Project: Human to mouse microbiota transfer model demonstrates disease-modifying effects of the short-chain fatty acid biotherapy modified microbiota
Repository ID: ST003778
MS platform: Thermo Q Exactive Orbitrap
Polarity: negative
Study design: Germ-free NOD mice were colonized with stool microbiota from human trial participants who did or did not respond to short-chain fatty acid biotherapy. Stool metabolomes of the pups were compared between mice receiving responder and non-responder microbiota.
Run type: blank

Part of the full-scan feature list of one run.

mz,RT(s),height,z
440.7707,993,6.9e4,-
115.9754,994,7.0e4,-
712.5926,994,6.1e4,-
172.9092,994,5.3e4,-
134.9159,995,1.1e5,-
736.6389,995,9.2e4,-
171.1025,995,6.1e4,-
340.8141,995,5.8e4,-
322.8416,996,1.7e5,-
658.6643,996,1.5e5,-
385.2339,996,1.1e5,-
159.9653,996,6.7e4,-
284.2673,996,6.6e4,-
202.9397,997,1.3e5,-
598.7298,997,9.7e4,-
183.9652,997,9.6e4,-
680.6418,997,9.3e4,-
130.9751,997,7.3e4,-
144.9703,997,6.8e4,-
145.9787,997,6.1e4,-
212.9060,997,5.7e4,-
184.9293,998,1.5e5,-
299.8651,998,5.2e4,-
674.6380,999,1.4e5,-
98.9488,999,1.4e5,-
160.9311,999,1.1e5,-
256.8958,999,1.1e5,-
210.8818,999,9.7e4,-
100.9815,999,8.1e4,-
179.9293,999,7.7e4,-
284.8859,999,7.2e4,-
240.8836,999,5.9e4,-
124.0402,999,5.5e4,-
634.6224,1000,1.0e5,-
516.7134,1000,9.0e4,-
522.7537,1000,8.7e4,-
539.7306,1000,6.8e4,-
296.8497,1000,6.7e4,-
101.0607,1000,6.5e4,-
574.6816,1001,1.6e5,-
696.6184,1001,1.4e5,-
182.9101,1001,6.9e4,-
144.9544,1002,1.7e5,-
226.1641,1002,1.2e5,-
261.9088,1002,1.0e5,-
194.9078,1002,8.3e4,-
141.9790,1002,7.9e4,-
220.1786,1002,7.1e4,-
538.7269,1003,1.5e5,-
133.0141,1003,1.2e5,-
490.7518,1003,9.8e4,-
528.7408,1003,9.0e4,-
116.9344,1003,6.1e4,-
116.9707,1004,1.6e5,-
216.9066,1004,8.3e4,-
174.9230,1004,4.0e4,-
256.8598,1005,1.7e5,-
498.7730,1005,1.7e5,-
422.7972,1005,1.2e5,-
612.6383,1005,1.2e5,-
96.9889,1005,1.1e5,-
598.6604,1005,9.7e4,-
676.6378,1005,8.4e4,-
266.0100,1005,6.2e4,-
250.1451,1005,5.3e4,-
102.0558,1005,4.8e4,-
540.7285,1005,9.6e4,-
178.9341,1005,9.1e4,-
542.7353,1005,6.8e4,-
164.0352,1005,6.8e4,-
150.9470,1005,6.6e4,-
176.9097,1005,5.5e4,-
94.9641,1005,5.0e4,-
240.8570,1006,1.7e5,-
140.9395,1006,1.4e5,-
498.7086,1006,1.3e5,-
638.6832,1006,1.1e5,-
453.3341,1006,1.0e5,-
758.6209,1006,1.0e5,-
131.0348,1006,5.3e4,-
140.9733,1006,5.1e4,-
116.9446,1007,1.6e5,-
294.8521,1007,1.6e5,-
158.9372,1007,1.4e5,-
134.9256,1007,1.3e5,-
160.9268,1007,1.2e5,-
161.9451,1007,7.7e4,-
115.0399,1007,5.7e4,-
98.9489,1008,1.4e5,-
256.8708,1008,1.0e5,-
716.4727,1008,8.8e4,-
560.7048,1008,7.6e4,-
547.7190,1008,6.8e4,-
92.0652,1008,5.6e4,-
165.0554,1008,4.7e4,-
160.9629,1009,1.7e5,-
514.6815,1009,1.3e5,-
238.8983,1009,1.0e5,-
204.9394,1009,6.8e4,-
163.9506,1009,6.0e4,-
199.9086,1010,1.6e5,-
640.6839,1010,5.6e4,-
489.7525,1010,5.3e4,-
497.7416,1011,7.5e4,-
256.8956,1011,7.4e4,-
182.9394,1011,6.3e4,-
142.0507,1011,4.3e4,-
416.7633,1012,1.7e5,-
221.8905,1012,1.1e5,-
185.1055,1012,8.6e4,-
517.7165,1012,7.3e4,-
239.8626,1012,6.4e4,-
201.9453,1012,4.3e4,-
476.7232,1013,1.7e5,-
95.9814,1013,1.7e5,-
160.9719,1013,1.6e5,-
282.2518,1013,6.9e4,-
262.8777,1013,5.8e4,-
114.0560,1013,5.1e4,-
116.9344,1013,4.6e4,-
160.9382,1014,1.5e5,-
504.7810,1014,7.6e4,-
220.8784,1014,4.5e4,-
578.6817,1015,6.3e4,-
378.7697,1016,7.5e4,-
144.9811,1016,6.5e4,-
96.9848,1016,5.6e4,-
124.0403,1016,4.7e4,-
548.7174,1018,8.0e4,-
206.9112,1018,6.8e4,-
698.6169,1018,6.4e4,-
482.7348,1018,6.2e4,-
530.6908,1018,5.9e4,-
115.0035,1018,4.6e4,-
212.9060,1018,4.5e4,-
178.9340,1018,6.9e4,-
240.8838,1019,5.5e4,-
129.0918,1019,3.6e4,-
114.9362,1020,1.0e5,-
639.6876,1020,6.9e4,-
194.9366,1020,6.7e4,-
235.1701,1020,6.7e4,-
296.8499,1020,5.0e4,-
167.0575,1020,3.6e4,-
660.6626,1021,8.6e4,-
618.6500,1021,7.8e4,-
101.0606,1021,4.3e4,-
136.9227,1021,3.9e4,-
183.9348,1021,3.8e4,-
125.0245,1022,5.8e4,-
140.9731,1022,5.1e4,-
162.9407,1022,4.7e4,-
266.0102,1022,4.3e4,-
160.9629,1023,1.3e5,-
680.6416,1023,9.8e4,-
514.7130,1023,8.9e4,-
597.3858,1023,6.5e4,-
692.6558,1023,4.5e4,-
527.2044,1023,4.2e4,-
228.2050,1023,3.8e4,-
113.0244,1023,3.5e4,-
220.1786,1024,7.7e4,-
205.1596,1024,5.5e4,-
217.9192,1024,4.9e4,-
734.5741,1024,4.5e4,-
547.7171,1024,4.2e4,-
105.9358,1025,7.2e4,-
100.9890,1025,6.3e4,-
103.0036,1025,4.2e4,-
117.9547,1026,9.1e4,-
114.0559,1026,5.4e4,-
582.6874,1026,3.7e4,-
280.2362,1027,7.6e4,-
718.5982,1027,7.0e4,-
284.2674,1027,5.4e4,-
482.7979,1027,5.1e4,-
139.9569,1027,4.0e4,-
560.7071,1028,8.9e4,-
160.9312,1028,6.4e4,-
489.7517,1028,6.2e4,-
178.8152,1029,4.2e4,-
204.9392,1029,3.8e4,-
160.9749,1030,8.0e4,-
531.7424,1030,4.9e4,-
508.7280,1031,5.5e4,-
198.8974,1031,4.9e4,-
287.0799,1031,4.0e4,-
190.8825,1032,4.3e4,-
569.6964,1032,3.9e4,-
91.0400,1032,3.6e4,-
384.8413,1032,3.6e4,-
459.7530,1032,3.9e4,-
284.8860,1032,3.9e4,-
179.9294,1032,3.4e4,-
720.5980,1032,3.4e4,-
516.7124,1033,6.6e4,-
509.7279,1033,5.4e4,-
604.7369,1033,5.4e4,-
96.9773,1034,1.6e5,-
682.6363,1034,5.1e4,-
